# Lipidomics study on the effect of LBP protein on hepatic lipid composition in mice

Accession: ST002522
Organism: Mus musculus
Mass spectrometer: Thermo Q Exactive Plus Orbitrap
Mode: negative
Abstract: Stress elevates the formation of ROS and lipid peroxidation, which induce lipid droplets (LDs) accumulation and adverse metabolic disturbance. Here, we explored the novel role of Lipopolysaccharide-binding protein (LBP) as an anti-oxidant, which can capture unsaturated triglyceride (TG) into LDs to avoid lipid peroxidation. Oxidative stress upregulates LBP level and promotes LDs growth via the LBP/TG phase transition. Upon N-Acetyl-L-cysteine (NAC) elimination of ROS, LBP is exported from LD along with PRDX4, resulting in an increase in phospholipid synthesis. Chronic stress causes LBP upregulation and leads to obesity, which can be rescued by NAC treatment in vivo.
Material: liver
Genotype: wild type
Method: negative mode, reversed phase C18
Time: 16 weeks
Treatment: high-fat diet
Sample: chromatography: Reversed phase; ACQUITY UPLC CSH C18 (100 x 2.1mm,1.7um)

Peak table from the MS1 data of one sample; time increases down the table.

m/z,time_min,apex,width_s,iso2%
1017.5159,9.50,1.4e5,7,-
341.1064,9.50,1.2e5,18,-
909.5011,9.50,1.0e5,10,-
945.5188,9.50,9.9e4,5,-
1050.5158,9.50,8.6e4,5,-
910.5301,9.50,8.4e4,5,-
222.1412,9.50,8.1e4,5,-
221.8965,9.50,7.0e4,7,-
849.5415,9.50,5.9e4,6,-
257.1010,9.50,5.8e4,51,-
267.1417,9.50,5.2e4,25,-
275.1481,9.50,4.8e4,47,-
1056.5328,9.52,1.8e5,7,-
948.5751,9.52,1.6e5,7,-
1159.5063,9.52,9.0e4,5,-
228.7967,9.52,6.4e4,12,-
213.1430,9.52,6.2e4,5,-
243.1945,9.52,5.8e4,24,-
283.2256,9.52,5.5e4,14,-
253.1060,9.52,4.9e4,35,-
974.5003,9.54,1.4e5,7,-
207.1428,9.54,1.3e5,7,-
845.5606,9.54,8.5e4,8,-
980.5208,9.54,7.7e4,8,-
262.1356,9.54,6.5e4,11,-
207.1007,9.54,5.2e4,18,-
253.1425,9.54,4.9e4,33,-
249.1476,9.54,4.0e4,29,-
1100.5192,9.56,2.0e5,7,-
958.5261,9.56,2.0e5,6,-
1026.5158,9.56,1.7e5,6,-
880.5339,9.56,1.5e5,6,-
1042.4889,9.56,1.4e5,6,-
810.5623,9.56,1.2e5,10,-
882.4826,9.56,1.0e5,6,-
1094.5027,9.56,1.0e5,7,-
700.4777,9.56,9.8e4,47,-
1110.4771,9.56,9.0e4,8,-
1022.5050,9.56,7.9e4,6,-
297.2050,9.56,6.8e4,46,-
